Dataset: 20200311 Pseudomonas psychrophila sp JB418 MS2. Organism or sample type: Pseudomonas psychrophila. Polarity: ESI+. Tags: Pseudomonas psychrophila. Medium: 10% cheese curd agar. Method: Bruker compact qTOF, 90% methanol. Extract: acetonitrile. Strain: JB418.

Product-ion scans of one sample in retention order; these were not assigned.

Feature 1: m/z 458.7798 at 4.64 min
```text
229.1562: 100%,
365.2008: 19%,
347.1757: 15%,
366.2026: 14%,
229.2038: 14%,
365.2482: 12%,
183.1437: 11%,
200.1404: 11%,
325.1068: 11%,
230.0423: 10%,
381.4416: 10%,
155.1163: 9%,
383.1555: 9%,
330.7168: 9%,
347.7151: 9%,
230.1636: 8%,
178.1335: 8%,
199.1814: 8%,
317.8959: 8%,
200.1662: 8%,
253.1199: 8%,
322.9100: 8%,
372.9728: 8%,
374.9708: 8%,
446.2086: 7%,
300.1281: 7%,
332.7588: 7%,
335.8936: 7%,
404.0206: 7%,
199.1440: 7%,
231.1167: 7%,
257.1319: 7%,
271.7361: 7%,
305.1579: 7%,
383.7512: 7%,
389.3960: 7%
```

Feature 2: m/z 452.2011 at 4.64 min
```text
173.1306: 100%,
449.1989: 40%,
166.0884: 26%,
449.2814: 22%,
230.1097: 18%,
217.1300: 16%,
171.1165: 15%,
213.0804: 14%,
409.1887: 14%,
271.0558: 13%,
223.1108: 13%,
435.6871: 13%,
449.7096: 13%,
199.0203: 12%,
227.1083: 12%,
169.0899: 11%,
230.1394: 11%,
326.1813: 11%,
314.0583: 10%,
417.8616: 10%,
240.0408: 10%,
277.0958: 10%,
270.0365: 10%,
414.6716: 9%,
291.1672: 9%,
341.6552: 9%,
391.1460: 9%,
249.0820: 9%,
413.1308: 9%,
436.1148: 8%,
203.0800: 8%,
392.1447: 8%,
447.1851: 8%,
306.0863: 8%,
366.3885: 8%,
405.1630: 8%
```

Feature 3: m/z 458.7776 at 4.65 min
```text
229.1551: 100%,
365.1923: 36%,
230.1588: 13%,
347.1819: 13%,
366.2003: 8%,
251.1530: 6%,
325.1961: 5%,
366.2375: 4%,
200.1611: 4%,
393.7365: 4%,
223.1546: 4%,
207.1649: 4%,
183.1488: 4%,
337.2043: 4%,
183.1141: 4%,
388.2239: 3%,
364.2379: 3%,
155.1282: 3%,
200.1392: 3%,
388.0396: 3%
```

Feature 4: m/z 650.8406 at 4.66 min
```text
230.1118: 100%,
337.2161: 54%,
173.1257: 44%,
365.2120: 39%,
213.0965: 35%,
201.1274: 30%,
245.1239: 26%,
226.1268: 24%,
248.1295: 18%,
156.1206: 17%,
301.1801: 17%,
417.0737: 16%,
252.1314: 15%,
207.1190: 15%,
191.1634: 14%,
221.1000: 14%,
594.3170: 14%,
318.1935: 13%,
455.2699: 13%,
455.3360: 13%,
500.3094: 13%,
148.0752: 13%,
300.1947: 13%,
301.0803: 13%,
185.0865: 12%,
444.2704: 12%,
337.2655: 12%,
472.5397: 12%,
446.1924: 11%,
224.1323: 11%,
562.2921: 11%,
631.3769: 11%,
217.1363: 11%,
633.3151: 11%,
240.1889: 11%,
513.7883: 11%
```

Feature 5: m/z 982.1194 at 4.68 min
```text
415.2337: 100%,
205.0976: 56%,
183.1495: 51%,
416.2370: 49%,
188.0715: 40%,
226.1216: 22%,
211.1476: 19%,
146.0636: 16%,
326.2126: 15%,
209.1253: 14%,
233.1540: 14%,
169.0986: 14%,
228.1298: 14%,
340.1577: 12%,
157.1023: 12%,
169.1422: 11%,
159.0940: 11%,
212.1185: 10%,
547.2731: 10%,
167.0791: 10%,
185.0931: 10%,
319.1672: 10%,
408.2611: 10%,
375.2106: 9%,
308.1674: 9%,
560.2311: 9%,
295.1473: 9%,
181.0980: 9%,
235.1227: 9%,
191.1202: 8%,
198.1190: 8%,
318.1886: 8%,
500.2646: 8%,
147.0753: 8%,
299.1736: 8%,
323.1539: 8%
```

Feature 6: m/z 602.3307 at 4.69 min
```text
406.7033: 100%,
245.1830: 81%,
371.1819: 76%,
183.1445: 51%,
407.2073: 50%,
371.6902: 46%,
480.2511: 40%,
272.1441: 32%,
273.1540: 32%,
372.1880: 30%,
219.1461: 30%,
371.2430: 28%,
261.1533: 25%,
212.0995: 24%,
407.7110: 24%,
567.4601: 23%,
233.1612: 23%,
245.1155: 23%,
492.1640: 22%,
227.1076: 20%,
212.1359: 19%,
317.2355: 19%,
315.1930: 19%,
403.1797: 19%,
506.8273: 18%,
169.1371: 18%,
199.1809: 18%,
293.7242: 18%,
303.1208: 18%,
347.1599: 18%,
493.5809: 18%,
498.3735: 17%,
358.1394: 17%,
463.7859: 17%,
155.0862: 17%,
219.1152: 16%
```

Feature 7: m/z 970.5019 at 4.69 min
```text
640.3644: 100%,
323.1660: 59%,
392.1951: 52%,
226.1212: 50%,
428.2124: 47%,
412.2200: 41%,
491.2873: 40%,
155.0966: 39%,
252.1367: 38%,
235.1242: 36%,
187.1141: 36%,
181.0985: 35%,
313.1407: 34%,
481.2708: 32%,
269.1111: 31%,
278.1503: 30%,
410.2011: 28%,
492.2798: 26%,
160.1196: 26%,
296.1620: 26%,
295.1565: 25%,
199.1834: 23%,
169.1323: 23%,
231.1655: 23%,
195.1102: 23%,
198.1413: 22%,
363.1670: 22%,
641.4030: 22%,
207.1269: 22%,
509.2858: 22%,
182.0931: 21%,
324.1844: 21%,
642.3120: 21%,
217.1291: 20%,
269.1659: 20%,
799.4522: 20%
```

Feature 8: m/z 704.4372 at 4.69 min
```text
242.1508: 100%,
313.1907: 46%,
313.2273: 37%,
219.1191: 25%,
432.2720: 21%,
245.1854: 19%,
460.2739: 18%,
528.3330: 18%,
261.1595: 18%,
314.2112: 17%,
314.1832: 16%,
155.0854: 16%,
244.1515: 14%,
341.1902: 14%,
200.1041: 13%,
171.0825: 12%,
319.1752: 12%,
186.1090: 11%,
509.2896: 11%,
166.0831: 11%,
259.1288: 11%,
310.2127: 11%,
541.5674: 11%,
213.1237: 10%,
355.2499: 10%,
377.6770: 10%,
169.1329: 10%,
196.0429: 10%,
573.3476: 10%,
214.9310: 10%,
152.1088: 9%,
200.8822: 9%,
208.0962: 9%,
211.1458: 9%,
262.1687: 9%,
233.1654: 9%
```

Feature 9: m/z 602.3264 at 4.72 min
```text
406.7069: 100%,
371.1877: 95%,
245.1876: 52%,
407.2056: 46%,
371.6868: 39%,
272.1371: 21%,
183.1243: 20%,
407.7071: 17%,
261.1613: 16%,
227.1143: 16%,
315.6703: 15%,
183.1488: 15%,
233.1655: 15%,
293.1606: 15%,
480.2466: 14%,
255.1079: 14%,
315.1803: 13%,
191.1201: 12%,
246.1906: 12%,
372.1966: 9%,
307.1573: 9%,
375.1785: 9%,
219.1115: 9%,
585.3096: 8%,
213.0895: 8%,
403.1833: 7%,
357.1862: 6%,
480.7401: 6%,
273.1329: 6%,
372.6973: 6%,
408.2046: 6%,
316.1829: 5%,
332.1949: 5%,
392.2600: 5%,
212.1025: 5%,
536.7971: 5%
```

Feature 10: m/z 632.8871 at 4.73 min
```text
461.2628: 100%,
461.7726: 68%,
518.3146: 50%,
169.1339: 49%,
231.1733: 49%,
517.8170: 43%,
183.1522: 43%,
155.0801: 42%,
441.3087: 38%,
462.2815: 30%,
342.2412: 27%,
503.8287: 23%,
324.2290: 23%,
226.1539: 22%,
155.1085: 21%,
560.3718: 21%,
152.0829: 21%,
432.7472: 21%,
185.1695: 20%,
211.1495: 20%,
233.1063: 20%,
231.1967: 19%,
518.8041: 19%,
504.3468: 19%,
229.1333: 19%,
195.1486: 18%,
232.1727: 18%,
365.2194: 18%,
169.1118: 18%,
393.2263: 17%,
226.1735: 17%,
170.1345: 17%,
362.2132: 17%,
568.1865: 17%,
404.7213: 17%,
225.0935: 17%
```

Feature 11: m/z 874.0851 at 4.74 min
```text
415.2329: 100%,
188.0699: 87%,
211.1473: 72%,
205.0982: 58%,
159.0930: 52%,
183.1468: 41%,
212.0975: 37%,
157.1003: 30%,
167.0815: 29%,
169.0949: 28%,
212.1413: 28%,
217.0797: 23%,
207.1101: 21%,
240.1347: 20%,
416.2394: 20%,
292.1299: 18%,
718.3318: 18%,
235.1104: 17%,
534.2204: 16%,
185.0854: 15%,
244.1014: 15%,
170.1543: 14%,
246.1330: 14%,
343.1761: 14%,
770.9705: 14%,
195.0772: 14%,
154.0896: 13%,
467.3315: 13%,
183.1764: 13%,
513.7358: 13%,
355.2046: 13%,
191.1208: 12%,
194.1302: 12%,
286.1269: 12%,
546.2703: 12%,
296.1566: 12%
```

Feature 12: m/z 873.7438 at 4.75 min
```text
205.1032: 100%,
415.2405: 87%,
188.0710: 80%,
183.1493: 58%,
211.1527: 52%,
416.2333: 44%,
146.0618: 41%,
342.1790: 34%,
570.2717: 33%,
185.0937: 30%,
201.1209: 30%,
199.0732: 29%,
417.2468: 27%,
415.2930: 26%,
169.0908: 25%,
189.0671: 25%,
167.0856: 25%,
195.1054: 25%,
226.1131: 25%,
241.1355: 24%,
230.1222: 24%,
188.0941: 24%,
245.1257: 24%,
256.1229: 24%,
341.1822: 22%,
802.4473: 22%,
534.2133: 21%,
410.1926: 21%,
420.0397: 21%,
203.1225: 20%,
345.1808: 20%,
156.1075: 19%,
228.1777: 19%,
275.1035: 19%,
295.0984: 19%,
244.1343: 19%
```

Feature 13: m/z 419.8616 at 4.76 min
```text
398.1647: 100%,
321.2144: 63%,
202.0989: 49%,
390.1388: 48%,
410.6595: 46%,
235.0651: 42%,
300.1039: 41%,
351.0754: 40%,
329.1385: 38%,
227.0554: 37%,
411.6672: 37%,
205.0468: 35%,
240.0148: 34%,
360.0299: 34%,
257.0518: 31%,
367.1605: 31%,
298.1032: 31%,
311.1120: 31%,
180.1299: 30%,
248.0932: 30%,
323.0052: 29%,
397.6841: 29%,
412.1903: 29%,
297.1964: 28%,
353.8599: 28%,
329.7994: 28%,
410.1403: 27%
```

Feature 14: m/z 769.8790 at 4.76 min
```text
230.1167: 100%,
183.1503: 29%,
227.1005: 26%,
337.2174: 22%,
337.2463: 20%,
217.1283: 20%,
245.1274: 19%,
609.3397: 18%,
213.0884: 18%,
231.1294: 18%,
365.2387: 18%,
192.1051: 17%,
252.1398: 15%,
169.1383: 15%,
300.1570: 14%,
418.2405: 14%,
167.1171: 13%,
231.1091: 13%,
354.2061: 12%,
197.1276: 12%,
408.1917: 12%,
227.1925: 11%,
226.1198: 11%,
399.2212: 11%,
216.1123: 11%,
250.1328: 11%,
223.1126: 10%,
201.1363: 10%,
227.1726: 10%,
451.0283: 10%,
649.0179: 10%,
257.1096: 9%,
294.2035: 9%,
366.2110: 9%,
222.1210: 9%,
699.3948: 9%
```

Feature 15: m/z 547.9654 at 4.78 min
```text
226.1164: 100%,
435.2769: 53%,
454.2295: 46%,
322.1892: 40%,
200.1372: 40%,
198.1258: 32%,
244.0937: 31%,
171.1113: 30%,
305.1640: 28%,
175.1172: 27%,
228.1361: 25%,
357.1825: 23%,
296.0858: 23%,
355.1549: 22%,
288.2039: 22%,
327.1661: 21%,
183.1129: 20%,
201.1225: 20%,
227.1357: 20%,
258.1129: 20%,
341.1747: 20%,
525.2553: 20%,
485.2505: 19%,
199.0724: 18%,
544.8358: 18%,
249.1704: 18%,
509.7852: 17%,
181.0619: 16%,
405.7037: 16%,
242.0174: 16%,
225.1460: 16%,
436.2961: 16%,
426.2275: 16%,
453.2309: 16%,
539.3256: 16%,
227.1096: 15%
```

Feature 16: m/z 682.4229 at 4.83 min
```text
406.7043: 100%,
231.1705: 90%,
155.0821: 79%,
510.8000: 79%,
183.1485: 75%,
567.8465: 56%,
511.2960: 52%,
295.1638: 50%,
185.1691: 49%,
169.1355: 49%,
213.1582: 44%,
255.1144: 43%,
480.2393: 41%,
567.3401: 38%,
441.3077: 37%,
511.8092: 36%,
407.2108: 31%,
407.7026: 28%,
211.1449: 28%,
371.1899: 27%,
461.2841: 25%,
375.1852: 24%,
518.3151: 24%,
405.2296: 24%,
254.1584: 22%,
182.0798: 21%,
462.2726: 21%,
462.7656: 21%,
547.8503: 20%,
376.2110: 20%,
568.3348: 20%,
553.8355: 18%,
239.1527: 17%,
386.1562: 17%,
358.1524: 17%,
227.1166: 17%
```

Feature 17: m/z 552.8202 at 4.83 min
```text
193.0975: 100%,
221.0943: 94%,
215.1337: 39%,
401.2903: 38%,
334.1707: 35%,
514.3867: 33%,
288.2039: 27%,
243.1312: 22%,
197.1269: 21%,
147.0795: 20%,
515.3801: 19%,
194.1040: 17%,
349.2104: 16%,
433.7689: 13%,
243.1556: 13%,
377.7342: 12%,
463.2163: 11%,
242.1660: 11%,
435.3857: 10%,
463.0515: 10%,
211.1397: 10%,
271.1743: 9%,
371.1903: 9%,
222.0942: 9%,
185.1602: 9%,
258.1151: 9%,
175.1183: 9%,
244.1326: 9%,
448.5339: 9%,
183.1517: 8%,
195.0981: 8%,
277.1681: 8%,
443.2783: 8%,
193.1370: 8%,
386.2489: 8%,
263.2031: 8%
```

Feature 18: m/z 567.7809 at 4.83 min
```text
185.1660: 100%,
213.1604: 74%,
326.2049: 55%,
229.1589: 38%,
217.1327: 30%,
245.1321: 23%,
252.0466: 16%,
218.1370: 15%,
352.1313: 15%,
235.1492: 15%,
550.2864: 14%,
195.1070: 14%,
392.4141: 14%,
166.0878: 14%,
214.1671: 14%,
410.1559: 13%,
244.1309: 12%,
358.2038: 12%,
186.1674: 12%,
337.7285: 12%,
549.9890: 12%,
226.1294: 12%,
526.1794: 12%,
191.9788: 12%,
296.6788: 12%,
300.0737: 11%,
425.7528: 11%,
368.1490: 11%,
442.2563: 11%,
169.0965: 11%,
534.9778: 11%,
485.2292: 10%,
510.4962: 10%,
217.1603: 10%,
257.1832: 10%,
236.1051: 10%
```

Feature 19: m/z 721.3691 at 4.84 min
```text
580.3253: 100%,
613.3318: 86%,
227.1744: 86%,
322.1862: 76%,
255.1721: 70%,
613.8282: 69%,
598.3304: 66%,
311.1986: 58%,
244.0892: 58%,
580.8323: 55%,
216.0970: 48%,
598.8218: 38%,
559.3348: 37%,
559.3114: 37%,
212.1277: 36%,
228.1329: 36%,
581.3323: 35%,
200.1434: 35%,
180.1063: 34%,
662.3950: 33%,
435.2787: 32%,
198.1154: 29%,
237.1584: 29%,
559.8259: 29%,
453.2420: 28%,
213.1603: 27%,
150.0930: 26%,
185.0545: 26%,
185.1636: 25%,
369.2213: 25%,
226.0810: 25%,
183.1164: 23%,
497.7876: 22%,
211.1119: 21%,
324.0862: 21%,
604.3304: 21%
```

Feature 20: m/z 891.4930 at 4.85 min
```text
169.1328: 100%,
292.1291: 69%,
421.1692: 61%,
181.0987: 55%,
197.1295: 31%,
342.2347: 31%,
155.0849: 28%,
422.1736: 26%,
182.1054: 23%,
393.2140: 22%,
183.1565: 21%,
217.1297: 21%,
293.1330: 21%,
211.1488: 20%,
173.1265: 19%,
235.1142: 18%,
681.4231: 18%,
209.1375: 17%,
199.1008: 16%,
258.1043: 16%,
617.3032: 15%,
200.1437: 15%,
498.2721: 15%,
218.1394: 14%,
336.1970: 14%,
202.0831: 14%,
730.3865: 14%,
268.1414: 14%,
230.1192: 13%,
404.1747: 13%,
167.1167: 13%,
339.2395: 13%,
826.4374: 13%,
518.2297: 13%,
162.0939: 13%,
253.1646: 13%
```

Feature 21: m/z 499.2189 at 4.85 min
```text
405.1921: 100%,
405.8537: 44%,
435.2634: 32%,
404.8515: 18%,
400.1827: 18%,
399.1968: 18%,
399.8593: 15%,
281.1095: 13%,
333.6742: 12%,
399.2567: 12%,
394.8482: 12%,
334.1143: 11%,
282.0802: 11%,
253.1793: 10%,
399.9000: 10%,
185.1149: 10%,
390.1408: 10%,
435.3126: 9%,
417.8849: 9%,
288.2045: 9%,
218.1436: 9%,
480.1960: 9%,
175.1204: 9%,
322.1846: 8%,
269.0531: 8%,
356.1726: 7%,
209.1613: 7%,
406.1884: 7%,
404.9164: 7%,
426.1439: 7%,
261.1343: 7%,
285.1147: 7%,
311.1041: 7%,
376.1281: 6%,
211.0529: 6%,
423.1774: 6%
```

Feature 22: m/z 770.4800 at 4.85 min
```text
473.2777: 100%,
474.2765: 30%,
326.2026: 19%,
199.1443: 17%,
245.1322: 16%,
376.2273: 15%,
229.1521: 13%,
474.3116: 13%,
201.1261: 12%,
195.1137: 10%,
173.1289: 10%,
217.1349: 9%,
300.1906: 8%,
360.1901: 7%,
197.1283: 7%,
200.1497: 7%,
226.1195: 7%,
171.1527: 6%,
327.2042: 5%,
475.2787: 5%,
183.1556: 5%,
360.2202: 5%,
155.0872: 5%,
230.1696: 5%,
572.3434: 4%,
454.2599: 4%,
395.2599: 4%,
298.2074: 4%,
279.1634: 4%,
377.2208: 4%,
261.1245: 4%,
342.1833: 4%,
192.1059: 3%,
233.1269: 3%,
279.1889: 3%,
314.1826: 3%
```

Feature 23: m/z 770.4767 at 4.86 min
```text
473.2765: 100%,
326.2099: 29%,
474.2808: 27%,
199.1441: 16%,
376.2266: 15%,
229.1588: 15%,
201.1277: 11%,
217.1311: 10%,
171.1526: 10%,
173.1279: 8%,
324.1948: 7%,
360.1907: 7%,
169.1340: 7%,
475.3014: 6%,
475.2690: 5%,
327.2102: 5%,
245.1299: 5%,
197.1294: 5%,
342.1798: 4%,
298.2082: 4%,
279.1793: 4%,
296.2099: 4%,
227.0996: 4%,
578.7926: 4%,
377.2187: 4%,
300.1912: 3%,
228.1277: 3%,
162.0980: 3%,
195.1116: 3%,
395.2614: 3%,
376.2813: 3%
```

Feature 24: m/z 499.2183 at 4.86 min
```text
405.1934: 100%,
405.8600: 32%,
399.1923: 28%,
276.9981: 19%,
288.2047: 17%,
480.2072: 17%,
305.1631: 16%,
399.8687: 16%,
334.1060: 14%,
227.1720: 13%,
275.1871: 13%,
253.1582: 12%,
298.0387: 12%,
212.0712: 12%,
300.0587: 12%,
307.1371: 10%,
435.2651: 10%,
182.1742: 10%,
367.1489: 10%,
406.8739: 10%,
237.0255: 10%,
244.0941: 10%,
256.0720: 10%,
390.1432: 10%,
431.4561: 10%,
480.7128: 10%,
322.1693: 9%,
418.2039: 9%,
357.0399: 9%,
334.1557: 9%,
329.1049: 9%,
334.2050: 9%,
395.1949: 9%,
280.9870: 8%,
348.1194: 8%,
358.1636: 8%
```

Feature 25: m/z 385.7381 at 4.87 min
```text
199.1444: 100%,
171.1496: 55%,
298.2085: 53%,
184.1412: 47%,
195.1139: 35%,
217.1336: 31%,
198.1422: 30%,
342.1799: 26%,
197.1276: 23%,
169.1362: 21%,
296.1956: 20%,
314.1830: 18%,
324.1953: 16%,
199.1771: 15%,
167.1160: 13%,
200.1485: 13%,
268.9760: 13%,
280.1930: 12%,
299.2068: 11%,
382.1191: 11%,
167.1336: 10%,
348.6819: 10%,
297.2229: 10%,
294.1760: 10%,
377.2498: 9%,
229.9880: 9%,
279.1667: 9%,
279.9168: 9%,
236.9019: 9%,
245.1537: 8%,
308.8387: 8%,
342.9351: 8%,
358.2307: 8%,
297.9531: 8%,
318.1300: 8%,
253.1924: 8%
```

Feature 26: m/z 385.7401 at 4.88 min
```text
199.1425: 100%,
171.1496: 76%,
195.1132: 39%,
298.2129: 39%,
324.1964: 38%,
197.1290: 30%,
279.1662: 28%,
184.1468: 28%,
167.1168: 25%,
253.1935: 25%,
296.2012: 23%,
169.1377: 23%,
297.2013: 21%,
299.2260: 21%,
200.1483: 20%,
215.0913: 20%,
377.2220: 20%,
212.1419: 20%,
225.0390: 20%,
376.2323: 17%,
342.1700: 16%,
245.1345: 15%,
268.8764: 14%,
299.9990: 14%,
294.1811: 14%,
205.0658: 13%,
270.1516: 13%,
318.9561: 13%,
280.1951: 12%,
165.0254: 12%,
271.0046: 12%,
226.2059: 12%,
248.9014: 12%,
151.1304: 11%,
181.9870: 11%,
208.8366: 11%
```

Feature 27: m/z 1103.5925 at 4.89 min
```text
169.1344: 100%,
326.2090: 94%,
155.0822: 60%,
183.1515: 53%,
259.1084: 52%,
214.0857: 51%,
289.1150: 49%,
197.1265: 40%,
280.1205: 36%,
244.1032: 32%,
211.1415: 31%,
231.1700: 28%,
276.0963: 27%,
995.0440: 25%,
342.1394: 25%,
290.1190: 23%,
530.1963: 23%,
995.5681: 21%,
229.1526: 21%,
441.3090: 21%,
249.0853: 20%,
226.0868: 19%,
261.1238: 19%,
187.0719: 18%,
217.1318: 17%,
181.0958: 17%,
170.1331: 17%,
336.2103: 17%,
529.1986: 17%,
245.1324: 16%,
185.1643: 16%,
266.1127: 15%,
217.0837: 14%,
393.2265: 14%,
217.1577: 14%,
213.0897: 14%
```

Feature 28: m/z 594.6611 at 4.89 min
```text
181.0983: 100%,
169.1320: 83%,
292.1332: 78%,
342.2367: 62%,
155.0793: 54%,
421.1765: 39%,
421.1992: 34%,
211.1474: 34%,
197.1342: 27%,
197.1028: 26%,
393.2174: 26%,
245.1883: 22%,
376.2131: 22%,
339.2527: 21%,
195.0823: 20%,
226.1522: 20%,
230.1239: 20%,
183.1434: 20%,
481.2798: 19%,
168.0930: 18%,
506.2657: 18%,
518.3226: 18%,
241.0822: 17%,
254.1613: 16%,
261.0942: 16%,
310.2109: 16%,
277.0052: 16%,
472.3191: 15%,
421.8906: 15%,
488.2686: 15%,
230.1050: 14%,
312.2112: 14%,
399.8958: 14%,
563.3493: 14%,
281.1607: 14%,
358.6577: 14%
```

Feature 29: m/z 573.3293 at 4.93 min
```text
231.1736: 100%,
169.1348: 59%,
212.1005: 38%,
230.1109: 34%,
258.1068: 27%,
155.0835: 25%,
197.1327: 23%,
213.0851: 22%,
167.0930: 17%,
183.1497: 17%,
437.2016: 16%,
232.1830: 15%,
409.2215: 15%,
443.2641: 15%,
426.8980: 15%,
198.1363: 15%,
209.0909: 14%,
211.1416: 13%,
459.2681: 13%,
310.2069: 13%,
441.2280: 12%,
487.2511: 12%,
195.0766: 11%,
393.2516: 11%,
199.1094: 11%,
240.1001: 11%,
254.1588: 11%,
336.2010: 10%,
259.1140: 10%,
551.2955: 10%,
199.1842: 10%,
521.3357: 10%,
511.9841: 9%,
408.0582: 9%,
443.1382: 9%,
486.4360: 9%
```

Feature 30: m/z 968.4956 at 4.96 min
```text
473.2761: 100%,
169.1364: 46%,
968.4847: 43%,
197.1281: 32%,
474.2753: 31%,
181.0952: 31%,
496.3242: 29%,
199.1096: 27%,
217.1347: 21%,
397.2540: 20%,
171.1125: 19%,
296.1913: 18%,
318.0816: 15%,
298.1731: 15%,
183.1492: 15%,
279.1700: 14%,
155.0828: 14%,
318.0576: 13%,
200.1106: 12%,
218.1355: 12%,
170.1361: 11%,
209.0941: 11%,
212.0092: 10%,
391.1508: 10%,
350.1599: 10%,
223.0704: 10%,
328.0748: 9%,
233.1665: 9%,
364.1325: 9%,
421.1886: 9%,
254.1511: 9%,
202.0860: 9%,
258.1049: 9%,
572.3347: 9%,
179.1350: 9%,
227.1154: 8%
```

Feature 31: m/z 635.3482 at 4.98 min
```text
292.1294: 100%,
231.1694: 81%,
181.0958: 71%,
421.1711: 63%,
169.1361: 56%,
635.3561: 35%,
293.1367: 28%,
155.0802: 24%,
558.9591: 24%,
197.1321: 24%,
275.0993: 24%,
183.1536: 24%,
195.0771: 21%,
264.1347: 20%,
182.1052: 18%,
199.1724: 17%,
241.0847: 15%,
258.1099: 14%,
445.1406: 14%,
629.3439: 14%,
167.0845: 14%,
629.6640: 13%,
596.3110: 13%,
382.2512: 12%,
230.1147: 12%,
322.1645: 12%,
422.1735: 12%,
156.0779: 12%,
163.0927: 12%,
488.2538: 12%,
168.0871: 12%,
597.3484: 12%,
494.9632: 11%,
227.1446: 11%,
520.9227: 11%,
558.2922: 11%
```

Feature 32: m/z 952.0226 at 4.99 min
```text
952.0115: 100%,
181.1004: 79%,
169.1325: 74%,
155.0874: 65%,
557.3411: 43%,
183.1482: 37%,
292.1243: 35%,
202.0845: 31%,
152.0789: 28%,
192.1005: 28%,
415.1655: 27%,
156.0768: 26%,
227.1034: 25%,
421.1773: 23%,
336.1122: 22%,
949.5723: 22%,
258.0719: 22%,
293.1292: 22%,
167.1168: 21%,
170.1552: 21%,
389.2278: 21%,
150.0639: 21%,
187.0871: 21%,
209.1062: 21%,
197.1258: 20%,
293.1520: 20%,
279.1656: 20%,
447.2421: 20%,
212.1002: 20%,
212.1366: 20%,
217.1435: 20%,
300.1164: 20%,
690.3687: 20%,
182.1021: 19%,
247.0975: 19%,
194.1263: 19%
```

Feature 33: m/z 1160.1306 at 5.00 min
```text
164.1087: 100%,
327.1745: 77%,
169.1387: 68%,
441.3033: 62%,
357.1772: 58%,
183.1541: 53%,
217.1280: 52%,
336.2034: 51%,
213.1564: 49%,
196.1346: 47%,
194.1311: 46%,
413.2374: 45%,
311.1896: 42%,
221.1297: 41%,
304.1547: 37%,
197.1288: 36%,
230.1431: 35%,
155.0793: 35%,
212.1079: 34%,
227.1048: 33%,
245.1245: 32%,
218.1334: 31%,
385.1697: 31%,
339.1680: 30%,
195.0735: 30%,
231.1840: 30%,
365.2441: 29%,
495.2593: 29%,
253.1701: 28%,
310.2109: 28%,
152.0685: 28%,
181.1023: 27%,
211.1375: 26%,
226.1545: 26%,
167.1590: 26%,
392.1912: 26%
```

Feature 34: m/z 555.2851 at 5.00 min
```text
223.1081: 100%,
227.1025: 50%,
219.1516: 50%,
247.1444: 45%,
217.1306: 37%,
326.1765: 36%,
471.2427: 33%,
199.1047: 29%,
224.1138: 23%,
318.1946: 22%,
245.1266: 21%,
330.1906: 19%,
183.1165: 18%,
473.2385: 18%,
548.2709: 18%,
200.1520: 16%,
472.2232: 15%,
542.3015: 14%,
298.1802: 14%,
219.0963: 14%,
322.1725: 14%,
246.1260: 13%,
292.1264: 13%,
220.1485: 12%,
394.7115: 12%,
446.2887: 12%,
544.3192: 12%,
166.1245: 12%,
474.2504: 11%,
534.3177: 11%,
542.2711: 11%,
394.7641: 11%,
380.7443: 11%,
512.6193: 11%,
490.9904: 11%,
420.2604: 10%
```

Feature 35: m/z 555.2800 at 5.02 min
```text
223.1089: 100%,
219.1492: 35%,
247.1437: 28%,
227.1034: 28%,
326.1701: 24%,
471.2213: 23%,
473.2373: 14%,
224.1083: 14%,
217.1327: 14%,
248.1464: 12%,
318.1850: 12%,
199.1102: 11%,
395.2036: 9%,
316.1653: 9%,
245.1310: 9%,
327.1805: 9%,
330.1762: 7%,
394.7040: 7%,
169.1003: 7%,
415.2374: 7%,
548.2778: 6%,
472.2185: 6%,
534.2992: 6%,
200.1537: 5%,
542.2741: 5%,
415.2624: 5%,
322.1841: 5%,
342.1868: 5%,
549.2685: 5%,
471.2886: 5%,
387.2680: 5%,
288.1677: 5%,
543.2780: 5%,
392.2071: 4%,
183.1095: 4%,
228.1430: 4%
```

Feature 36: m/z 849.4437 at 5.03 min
```text
341.1860: 100%,
244.1239: 39%,
211.1396: 17%,
488.2429: 16%,
183.1502: 16%,
245.1301: 15%,
227.0979: 14%,
226.1218: 14%,
366.1945: 12%,
233.1393: 12%,
230.1394: 12%,
266.1248: 11%,
155.0939: 10%,
347.1881: 10%,
147.0771: 10%,
235.1323: 10%,
242.1526: 10%,
229.1448: 9%,
162.0872: 9%,
269.1068: 9%,
198.1245: 9%,
223.1553: 9%,
251.1562: 9%,
439.1910: 9%,
342.1711: 8%,
478.2976: 8%,
200.1456: 8%,
365.1879: 8%,
832.4797: 8%,
197.1229: 8%,
221.1336: 8%,
794.3531: 8%,
482.2317: 8%,
231.1288: 7%,
542.2740: 7%,
199.1032: 7%
```

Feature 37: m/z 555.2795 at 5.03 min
```text
223.1124: 100%,
219.1515: 46%,
227.1041: 43%,
247.1422: 43%,
326.1718: 33%,
217.1303: 31%,
245.1247: 27%,
199.1058: 22%,
471.2229: 22%,
318.1919: 19%,
245.1514: 18%,
224.1135: 17%,
472.2248: 17%,
169.0986: 16%,
327.1763: 16%,
375.1958: 15%,
415.2426: 15%,
330.1809: 14%,
169.1369: 14%,
394.7184: 14%,
548.2659: 14%,
288.1678: 12%,
201.1514: 11%,
440.2459: 11%,
473.2444: 11%,
542.3028: 10%,
544.2775: 10%,
228.1140: 9%,
248.1427: 9%,
223.1517: 9%,
201.1237: 9%,
220.1509: 9%,
542.2550: 9%,
416.2574: 9%,
265.0774: 8%,
283.9015: 8%
```

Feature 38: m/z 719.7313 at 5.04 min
```text
231.1703: 100%,
169.1331: 52%,
441.3032: 41%,
227.1008: 38%,
357.1923: 35%,
230.1375: 33%,
217.1365: 31%,
327.1686: 30%,
385.1800: 29%,
212.1301: 28%,
245.1227: 27%,
199.1075: 26%,
164.1035: 25%,
410.7121: 24%,
232.1748: 24%,
254.1517: 24%,
340.1711: 23%,
483.2031: 22%,
355.1651: 22%,
183.1508: 20%,
155.0940: 20%,
329.1987: 19%,
181.1024: 18%,
326.1701: 18%,
690.7241: 18%,
279.1777: 18%,
714.6158: 17%,
193.1300: 16%,
194.1190: 16%,
663.9781: 16%,
178.1242: 16%,
338.6838: 16%,
195.1196: 16%,
192.1140: 15%,
280.1687: 15%,
337.1560: 15%
```

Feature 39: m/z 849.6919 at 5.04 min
```text
341.1830: 100%,
244.1320: 46%,
211.1481: 37%,
217.1279: 34%,
183.1477: 30%,
342.1919: 29%,
181.0974: 29%,
251.1550: 23%,
145.0496: 22%,
365.2065: 22%,
195.1190: 21%,
245.1260: 20%,
252.1659: 20%,
342.2165: 19%,
235.1171: 19%,
341.2311: 18%,
226.1171: 18%,
296.1599: 17%,
486.2657: 17%,
201.1257: 16%,
230.1227: 16%,
274.0890: 16%,
167.0280: 15%,
179.1119: 15%,
362.7367: 15%,
421.2632: 15%,
184.1553: 14%,
408.2207: 14%,
171.1126: 13%,
234.1382: 13%,
478.2678: 13%,
298.1569: 13%,
258.0389: 13%,
330.1589: 13%,
428.2927: 13%,
296.2017: 13%
```

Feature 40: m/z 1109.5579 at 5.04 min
```text
548.2680: 100%,
326.1678: 51%,
792.4097: 40%,
199.1097: 39%,
549.2755: 37%,
217.1357: 37%,
245.1240: 34%,
473.2307: 32%,
227.1071: 29%,
192.1017: 26%,
471.2303: 24%,
570.2806: 23%,
197.1236: 22%,
316.1645: 22%,
169.0990: 21%,
181.0951: 20%,
793.3943: 19%,
212.1390: 19%,
219.1527: 18%,
534.3180: 18%,
863.4099: 18%,
318.1755: 18%,
296.1636: 17%,
169.1380: 17%,
195.1511: 16%,
793.4487: 16%,
415.2245: 15%,
184.1413: 15%,
181.1105: 14%,
313.1435: 14%,
488.2555: 14%,
200.1119: 13%,
247.1434: 13%,
298.1753: 13%,
235.1102: 13%,
562.2981: 13%
```
